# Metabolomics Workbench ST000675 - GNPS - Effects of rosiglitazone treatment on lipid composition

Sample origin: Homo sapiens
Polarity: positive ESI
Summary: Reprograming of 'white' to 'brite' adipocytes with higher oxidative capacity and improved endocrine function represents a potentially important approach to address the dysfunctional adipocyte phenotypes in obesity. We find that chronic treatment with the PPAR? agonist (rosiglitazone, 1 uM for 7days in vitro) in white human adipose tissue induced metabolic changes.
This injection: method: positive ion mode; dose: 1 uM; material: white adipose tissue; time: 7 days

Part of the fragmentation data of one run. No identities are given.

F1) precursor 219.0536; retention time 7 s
strong (>30%): 98.972 159.026
medium (5-30%): 54.987 158.991
weak (<5%): 56.963 99.977 177.974

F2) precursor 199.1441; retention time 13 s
strong (>30%): 98.975 116.950 157.974
medium (5-30%): 56.972 57.936 57.943 98.963 115.045 126.968 157.098 158.026 180.974 181.120
weak (<5%): 113.990

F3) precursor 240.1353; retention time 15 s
strong (>30%): 85.042 127.086 149.022 164.078 180.978 198.086 198.994
medium (5-30%): 154.916 157.979 181.000
weak (<5%): 98.965

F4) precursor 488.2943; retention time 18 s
strong (>30%): 476.929 477.254 482.938
medium (5-30%): 175.094 221.131 239.146 253.903 341.162 488.296
weak (<5%): 133.078

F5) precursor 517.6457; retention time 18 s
strong (>30%): 89.066 133.084 177.111 506.298 511.967 512.318
medium (5-30%): 103.038 133.099 155.075 239.152 288.150 415.247 459.282 470.280

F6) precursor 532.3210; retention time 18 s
strong (>30%): 520.971 526.649 532.322
medium (5-30%): 87.043 89.063 133.085 177.110 195.125 239.152 500.292 515.292
weak (<5%): 137.051 371.229 526.996

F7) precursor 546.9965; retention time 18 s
strong (>30%): 89.063 133.090 538.333 538.811 541.322 546.996
medium (5-30%): 87.045 103.041 175.097 177.109 415.249 463.268 535.651 541.673

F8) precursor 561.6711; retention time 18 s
strong (>30%): 555.995 561.673
medium (5-30%): 89.056 133.084 147.071 177.115 287.154 544.632 550.318 556.022
weak (<5%): 89.066 146.098 199.097 331.160

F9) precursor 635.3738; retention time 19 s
strong (>30%): 626.859 635.372
medium (5-30%): 89.062 133.086 283.176 327.195 371.226 618.345 622.363 623.700 626.622 629.370 629.712 630.885

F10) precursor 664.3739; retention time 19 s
strong (>30%): 133.086 147.067 283.173 327.189 371.224 647.364 647.706 653.052 653.375 653.387 655.851 658.726 659.063
medium (5-30%): 177.114

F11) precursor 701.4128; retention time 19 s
strong (>30%): 701.413
medium (5-30%): 674.907 692.899
weak (<5%): 89.062 133.089 177.113 239.144 344.241 371.238 375.191 463.257 684.378 684.405 696.917

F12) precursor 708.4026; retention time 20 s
strong (>30%): 89.062 133.086 177.112 327.204 691.378 697.075 697.413 699.884 702.750 703.085
medium (5-30%): 239.159 375.198 697.053 702.787

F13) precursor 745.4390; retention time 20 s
strong (>30%): 745.437
medium (5-30%): 728.404 736.932
weak (<5%): 89.060 133.087 175.094 177.112 199.099 239.152 287.151 323.173 327.200 331.167 520.331

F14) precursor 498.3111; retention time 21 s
strong (>30%): 89.063 133.087 177.114 283.169 481.282 486.959 492.973 498.314
medium (5-30%): 195.115 221.143 239.147 371.235 459.292 487.291

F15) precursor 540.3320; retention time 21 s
strong (>30%): 523.304 531.817 540.333
medium (5-30%): 89.061 112.897 133.088 177.115 239.150 243.124 283.166 292.877 501.300
weak (<5%): 201.113 221.143

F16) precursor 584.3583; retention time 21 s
strong (>30%): 575.843 584.358
medium (5-30%): 89.063 112.898 133.086 136.938 177.110 276.905 292.878 300.939 331.170 440.912 567.307 567.333

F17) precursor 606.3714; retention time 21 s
strong (>30%): 597.859 606.369
medium (5-30%): 89.058 112.898 133.084 136.940 277.906 404.234 450.808 523.918 589.334 597.224 597.834
weak (<5%): 300.933

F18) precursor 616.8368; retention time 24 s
strong (>30%): 608.317 616.833
medium (5-30%): 133.085 365.156 453.216 541.247 581.259 585.286 586.774 607.773
weak (<5%): 89.062 203.112 294.863 321.111

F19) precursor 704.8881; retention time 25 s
strong (>30%): 704.888
medium (5-30%): 365.161 541.266 696.376
weak (<5%): 89.060 696.397

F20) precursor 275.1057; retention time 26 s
strong (>30%): 94.923 135.095 160.087 257.128 258.060
medium (5-30%): 94.934 132.054

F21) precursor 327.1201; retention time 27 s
strong (>30%): 98.989 160.904 174.994
medium (5-30%): 152.062 244.958 327.115

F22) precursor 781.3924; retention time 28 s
strong (>30%): 781.390
medium (5-30%): 425.140
weak (<5%): 395.133 427.142

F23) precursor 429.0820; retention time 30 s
strong (>30%): 271.076 429.078
medium (5-30%): 255.080 272.082
weak (<5%): 112.896 242.077 278.952 346.944 360.958

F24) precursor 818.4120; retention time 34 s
strong (>30%): 415.211 432.240
medium (5-30%): 119.087 281.141 387.183 404.208 818.414
weak (<5%): 135.080 295.120 397.208

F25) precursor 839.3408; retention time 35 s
strong (>30%): 453.168
medium (5-30%): 425.136 839.333

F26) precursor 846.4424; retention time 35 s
strong (>30%): 415.212 432.239
medium (5-30%): 119.087 281.139 846.441
weak (<5%): 135.081

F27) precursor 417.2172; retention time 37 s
strong (>30%): 119.086 120.089 417.219
medium (5-30%): 121.093
weak (<5%): 91.055 92.060 93.060 108.090 117.067 133.065 135.085 136.085 282.149 283.146

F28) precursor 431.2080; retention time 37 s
strong (>30%): 133.067 297.134 415.212
medium (5-30%): 105.075 119.086 181.068 273.093 274.093 274.103 279.119 297.159 415.194
weak (<5%): 147.067 280.140

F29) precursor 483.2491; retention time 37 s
strong (>30%): 483.249
medium (5-30%): 69.047 115.059 119.086 415.199
weak (<5%): 415.212

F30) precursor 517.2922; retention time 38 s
strong (>30%): 102.130 517.297
medium (5-30%): 102.140 103.085 457.140
weak (<5%): 86.062 101.114 103.129 103.137 217.048

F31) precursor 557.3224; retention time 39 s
strong (>30%): 143.118 143.155 437.187 497.195 504.104 557.318
medium (5-30%): 288.990 370.029 415.201 439.213 453.164 475.154 498.182
weak (<5%): 119.087

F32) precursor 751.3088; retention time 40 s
strong (>30%): 437.193
medium (5-30%): 337.106 751.309

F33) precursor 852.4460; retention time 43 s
strong (>30%): 437.194 438.199

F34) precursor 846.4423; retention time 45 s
strong (>30%): 415.213
medium (5-30%): 119.087 281.139 432.239 846.440
weak (<5%): 135.082

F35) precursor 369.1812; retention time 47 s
strong (>30%): 313.120 369.183
medium (5-30%): 83.052 175.016 257.056
weak (<5%): 147.116 227.050 257.078

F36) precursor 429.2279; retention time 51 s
strong (>30%): 429.229
medium (5-30%): 89.119 119.087 133.065 133.103 271.074 313.122 346.947 369.177 412.326
weak (<5%): 135.082 149.094 262.875 324.975

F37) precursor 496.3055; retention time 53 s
strong (>30%): 496.308
medium (5-30%): 100.114 119.086 437.200 438.199
weak (<5%): 83.087 263.128 358.113 397.186 397.224 436.073 437.185 438.209 494.599

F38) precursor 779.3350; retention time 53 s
strong (>30%): 365.137 437.192
medium (5-30%): 381.129 779.328
weak (<5%): 435.160 437.143

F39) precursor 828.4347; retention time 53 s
strong (>30%): 119.085 397.201 414.222 415.214 432.234 828.427
medium (5-30%): 247.139 438.178
weak (<5%): 133.097 135.079 207.101 263.126 281.136

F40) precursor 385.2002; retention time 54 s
strong (>30%): 133.066 251.132
medium (5-30%): 105.074
weak (<5%): 119.091 133.087

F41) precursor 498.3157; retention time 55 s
strong (>30%): 498.317
medium (5-30%): 100.118 101.106 102.131 372.967 397.119 438.176 438.191 481.186
weak (<5%): 133.067

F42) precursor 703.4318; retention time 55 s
strong (>30%): 289.227
medium (5-30%): 163.075 164.075 343.157 344.160 360.174 361.181
weak (<5%): 140.147 335.120 599.135 641.154

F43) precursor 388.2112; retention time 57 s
strong (>30%): 315.136 371.202 388.211
medium (5-30%): 163.076 175.016 185.130 328.093 343.159
weak (<5%): 327.947 332.132 371.310

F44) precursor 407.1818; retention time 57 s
strong (>30%): 407.188
medium (5-30%): 133.064
weak (<5%): 128.957

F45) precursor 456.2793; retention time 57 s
strong (>30%): 88.114 439.257 456.274
medium (5-30%): 59.063

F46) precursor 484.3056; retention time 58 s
strong (>30%): 88.114 484.307
medium (5-30%): 120.093

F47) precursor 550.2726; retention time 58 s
strong (>30%): 550.277
medium (5-30%): 105.069 265.119 449.152 477.171 494.219 505.211 505.221
weak (<5%): 111.040 119.050 361.280 385.163 494.175 505.230

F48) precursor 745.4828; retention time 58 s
strong (>30%): 415.213 416.215 433.242
medium (5-30%): 119.085 281.133 282.141 289.224 289.237 313.146 314.155 432.237 437.209 623.259
weak (<5%): 295.121

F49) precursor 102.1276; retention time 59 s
strong (>30%): 60.048 102.130
medium (5-30%): 58.070 60.084
weak (<5%): 74.101 84.085

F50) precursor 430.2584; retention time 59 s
strong (>30%): 251.125 430.253
medium (5-30%): 119.086 413.239
weak (<5%): 88.111

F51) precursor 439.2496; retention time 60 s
strong (>30%): 119.085 256.965 261.119
medium (5-30%): 133.071 135.079 258.946 305.166 316.950
weak (<5%): 378.932

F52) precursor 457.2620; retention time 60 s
strong (>30%): 161.135 337.206
medium (5-30%): 119.091 135.080 440.267

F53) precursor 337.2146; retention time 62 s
strong (>30%): 59.060 133.067 187.116 216.955
medium (5-30%): 59.068

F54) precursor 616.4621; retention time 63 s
strong (>30%): 616.457
medium (5-30%): 290.240 335.119 336.127 496.181 557.163 557.180 599.430
weak (<5%): 177.115

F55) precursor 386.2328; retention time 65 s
strong (>30%): 173.131 219.141 313.119 341.095 369.181 369.205 386.232
medium (5-30%): 74.099 119.087 134.074 159.080 159.087 173.097 215.144

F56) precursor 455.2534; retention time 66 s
strong (>30%): 59.063 455.254
weak (<5%): 337.206

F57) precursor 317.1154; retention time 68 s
strong (>30%): 256.963 317.112
medium (5-30%): 98.975 163.142 196.912 256.884 274.966 282.256
weak (<5%): 173.014 194.966 300.256

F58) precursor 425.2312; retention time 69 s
strong (>30%): 260.971 291.155 425.225
medium (5-30%): 59.063 133.064 159.113 172.981 187.111 215.026 233.109 258.912 275.172 364.963

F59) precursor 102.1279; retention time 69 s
strong (>30%): 60.048 102.130
medium (5-30%): 58.070 60.085
weak (<5%): 74.099

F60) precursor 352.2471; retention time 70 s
strong (>30%): 74.099 335.278
medium (5-30%): 195.123 231.928 274.947 279.096 317.203 352.247
weak (<5%): 133.084 247.893 251.135 268.137

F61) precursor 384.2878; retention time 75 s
strong (>30%): 88.114 134.071 205.125
medium (5-30%): 133.059 133.069 205.117 217.129 288.936 367.209
weak (<5%): 88.081 154.096 187.107

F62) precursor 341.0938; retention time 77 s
strong (>30%): 341.091
medium (5-30%): 152.064 229.049
weak (<5%): 229.029

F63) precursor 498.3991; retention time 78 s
strong (>30%): 327.202 372.973 481.374 498.397
medium (5-30%): 88.120 438.199 439.254
weak (<5%): 133.078

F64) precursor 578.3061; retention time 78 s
strong (>30%): 451.163 561.268
medium (5-30%): 395.097 533.258 578.304
weak (<5%): 119.091 399.161 451.193

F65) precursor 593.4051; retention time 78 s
strong (>30%): 309.283 575.886 593.406
medium (5-30%): 133.065 133.093 239.136 265.258 414.193 451.148 567.365 567.421 576.362
weak (<5%): 178.126 414.214

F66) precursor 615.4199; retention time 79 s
strong (>30%): 597.893 615.413
medium (5-30%): 89.066 133.083 283.168 309.274 309.290 589.390 597.905
weak (<5%): 494.167

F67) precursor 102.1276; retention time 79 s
strong (>30%): 60.048 102.130
medium (5-30%): 60.085 74.101
weak (<5%): 58.068 84.084

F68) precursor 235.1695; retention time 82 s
strong (>30%): 220.126 235.167
medium (5-30%): 179.107
weak (<5%): 135.077 218.090

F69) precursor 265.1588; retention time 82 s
strong (>30%): 131.088 159.081 265.159
medium (5-30%): 91.055 116.061 129.076 135.079 204.940 205.034 223.155
weak (<5%): 105.073 164.028

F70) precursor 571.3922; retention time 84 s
strong (>30%): 309.281 553.871 571.394
medium (5-30%): 89.060 437.194 449.117 545.354 545.378 554.362 562.876
weak (<5%): 133.083 177.111 327.196 509.168

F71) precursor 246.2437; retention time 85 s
strong (>30%): 211.132 229.142
medium (5-30%): 81.073 84.993 95.092 101.060 147.117 187.103 188.003 193.119 229.117
weak (<5%): 55.054 55.060

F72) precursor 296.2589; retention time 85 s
strong (>30%): 149.024 296.255
medium (5-30%): 84.080 166.005 205.088 233.123 237.125 240.083 251.187 254.155 279.164 279.181 279.239
weak (<5%): 88.073

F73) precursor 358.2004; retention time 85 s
strong (>30%): 341.094
medium (5-30%): 135.092 152.063 229.041 247.058 256.969 309.205 317.178 358.206
weak (<5%): 121.072 215.034 228.095 253.142 256.957

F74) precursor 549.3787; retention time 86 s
strong (>30%): 309.273 309.288 341.130 523.343 531.868 549.383
medium (5-30%): 89.063 119.083 184.074 221.139 265.254 357.167 383.137 540.872

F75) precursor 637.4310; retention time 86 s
strong (>30%): 309.278 517.348 619.905 637.432
medium (5-30%): 283.169 611.417 619.931 628.924
weak (<5%): 89.056 133.083

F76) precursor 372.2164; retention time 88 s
strong (>30%): 159.116 205.122
medium (5-30%): 131.085 144.092 355.113 355.194 372.216
weak (<5%): 117.071 119.088 129.072

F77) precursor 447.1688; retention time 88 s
strong (>30%): 223.053 259.008 267.152 280.957 387.234

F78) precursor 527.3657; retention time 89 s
strong (>30%): 309.276 369.216 501.351 509.857 527.359 527.369
medium (5-30%): 113.105 121.105 133.088 469.131 501.325

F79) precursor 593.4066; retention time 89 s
strong (>30%): 309.282 567.361 575.887 593.404
medium (5-30%): 89.064 119.084 120.092 133.068 133.088 265.256 414.203 548.272 548.303 584.881

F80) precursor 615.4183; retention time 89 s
strong (>30%): 309.269 589.387 597.909 615.422
medium (5-30%): 457.263
weak (<5%): 111.046 597.888

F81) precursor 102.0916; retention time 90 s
strong (>30%): 60.048 102.094
medium (5-30%): 58.068 60.085
weak (<5%): 61.070 74.099 84.086

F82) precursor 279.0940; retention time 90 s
strong (>30%): 98.976 149.019 158.998 159.031 201.045 279.095
medium (5-30%): 173.058 219.018 219.052
weak (<5%): 196.906 219.090

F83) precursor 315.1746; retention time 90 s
strong (>30%): 117.072
medium (5-30%): 91.056 115.052 315.172
weak (<5%): 194.967

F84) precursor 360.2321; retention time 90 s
strong (>30%): 163.076 343.142 360.230
medium (5-30%): 77.042 105.035 240.985 343.102
weak (<5%): 135.096 214.956 259.092

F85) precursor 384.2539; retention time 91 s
strong (>30%): 189.131 384.249
medium (5-30%): 324.198

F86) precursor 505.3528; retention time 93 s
strong (>30%): 479.320 487.834 505.348
medium (5-30%): 133.090 195.117 279.122 309.274 309.290 389.144 445.183 461.122 496.833 496.851
weak (<5%): 445.204

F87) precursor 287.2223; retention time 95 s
strong (>30%): 141.940 156.100 228.118 245.149
medium (5-30%): 106.964

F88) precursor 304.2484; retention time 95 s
strong (>30%): 69.072 111.116 113.060 199.170 262.983 269.249 287.144 287.215 304.247
medium (5-30%): 255.205 255.236 269.206 287.186 287.230

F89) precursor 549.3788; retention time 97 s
strong (>30%): 309.275 504.246 523.338 531.860 549.383
medium (5-30%): 119.086 283.274 333.195 385.126 489.128 523.366 531.888 532.344 540.878

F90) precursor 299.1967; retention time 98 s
strong (>30%): 130.938 187.001 243.071 299.200
medium (5-30%): 130.955 281.167 281.184
weak (<5%): 180.986

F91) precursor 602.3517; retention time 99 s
strong (>30%): 557.293 602.348
medium (5-30%): 119.087 271.129 421.211 423.237
weak (<5%): 105.070 133.033 253.136 289.157 423.212 539.286 600.434
